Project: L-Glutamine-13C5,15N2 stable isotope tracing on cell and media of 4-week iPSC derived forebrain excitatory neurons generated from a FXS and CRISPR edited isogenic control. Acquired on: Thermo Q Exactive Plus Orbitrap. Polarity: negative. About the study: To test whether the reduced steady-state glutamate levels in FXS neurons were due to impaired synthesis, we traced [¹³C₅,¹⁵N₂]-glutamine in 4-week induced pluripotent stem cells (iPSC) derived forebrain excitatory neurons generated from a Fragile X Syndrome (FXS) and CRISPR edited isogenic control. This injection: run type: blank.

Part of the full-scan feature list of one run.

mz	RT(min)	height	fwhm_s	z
355.118	7.73	8.1e6	10	1
89.023	7.75	1.7e7	14	-
131.034	7.75	2.3e6	14	-
118.050	7.77	5.5e7	11	1
298.114	7.77	2.2e7	10	1
193.065	7.77	2.0e7	10	1
71.012	7.77	1.3e7	8	-
74.023	7.77	2.8e6	8	-
373.129	7.77	1.3e6	8	1
211.075	7.79	1.7e6	11	-
306.100	7.79	7.4e5	8	-
367.105	7.82	6.1e7	17	-
165.040	7.82	5.6e6	11	1
369.110	7.82	2.1e6	15	1
353.090	7.82	7.1e5	11	1
134.048	7.82	6.7e5	7	-
106.040	7.86	2.6e7	6	1
366.109	7.86	1.5e7	17	-
107.035	7.86	1.1e7	4	-
368.109	7.86	8.4e6	17	-
145.051	7.86	6.1e6	6	-
83.024	7.86	4.9e6	6	-
132.056	7.86	4.6e6	6	-
91.029	7.86	3.8e6	6	-
122.035	7.86	3.0e6	6	-
134.035	7.86	2.9e6	6	-
148.051	7.86	2.9e6	6	-
118.040	7.86	2.6e6	6	-
92.024	7.86	2.5e6	6	-
130.040	7.86	2.4e6	6	-
120.056	7.86	2.3e6	6	-
136.050	7.86	2.3e6	6	-
121.051	7.86	2.2e6	6	-
163.062	7.86	2.2e6	6	-
90.008	7.86	2.2e6	6	-
157.051	7.86	2.1e6	6	-
171.067	7.86	2.1e6	6	-
107.024	7.86	1.8e6	6	-
105.045	7.86	1.8e6	6	-
150.066	7.86	1.7e6	6	-
159.067	7.86	1.7e6	6	-
133.051	7.86	1.6e6	6	-
82.028	7.86	1.5e6	6	-
175.062	7.86	1.4e6	6	-
124.050	7.86	1.4e6	6	-
186.078	7.86	1.4e6	6	-
81.044	7.86	1.3e6	6	-
123.055	7.86	1.3e6	6	-
172.062	7.86	1.3e6	6	-
121.039	7.86	1.2e6	6	-
93.008	7.86	1.1e6	6	-
189.077	7.86	1.1e6	6	-
95.024	7.86	1.1e6	6	-
147.067	7.86	1.1e6	6	-
162.066	7.86	1.1e6	6	-
82.040	7.86	1.0e6	6	-
116.024	7.86	1.0e6	6	-
98.023	7.86	9.9e5	31	-
137.035	7.86	9.9e5	7	-
160.051	7.86	9.6e5	6	-
110.035	7.86	9.3e5	6	-
198.078	7.86	9.3e5	6	-
202.073	7.86	8.7e5	6	-
173.046	7.86	8.5e5	6	-
187.062	7.86	8.5e5	6	-
144.056	7.86	8.1e5	6	-
99.019	7.86	8.0e5	6	-
158.046	7.86	7.9e5	6	-
133.040	7.86	7.8e5	6	-
173.082	7.86	7.6e5	6	-
111.055	7.86	7.5e5	6	-
117.019	7.86	7.3e5	4	-
146.071	7.86	7.1e5	6	-
146.035	7.86	7.1e5	6	-
125.034	7.86	7.0e5	4	-
97.039	7.86	7.0e5	6	-
201.077	7.86	6.9e5	6	-
138.066	7.86	6.9e5	6	-
216.089	7.86	6.8e5	6	-
111.019	7.86	6.6e5	6	-
86.023	7.86	6.6e5	6	-
184.062	7.86	6.6e5	6	-
123.019	7.86	6.4e5	6	-
96.055	7.86	6.3e5	4	-
139.050	7.86	6.1e5	6	-
94.028	7.86	6.0e5	31	-
108.055	7.86	5.8e5	6	-
135.055	7.86	5.6e5	6	-
224.093	7.87	1.5e7	10	1
222.061	7.87	8.7e5	11	-
547.169	7.89	7.5e6	16	1
237.091	7.89	5.1e6	22	1
220.101	7.89	3.0e6	18	1
282.065	7.89	2.0e6	13	1
546.173	7.89	1.9e6	16	-
334.126	7.89	9.0e5	7	-
283.030	7.89	7.5e5	17	-
154.061	7.91	2.7e7	11	1
130.086	7.91	4.8e6	6	-
125.023	7.91	1.8e6	18	-
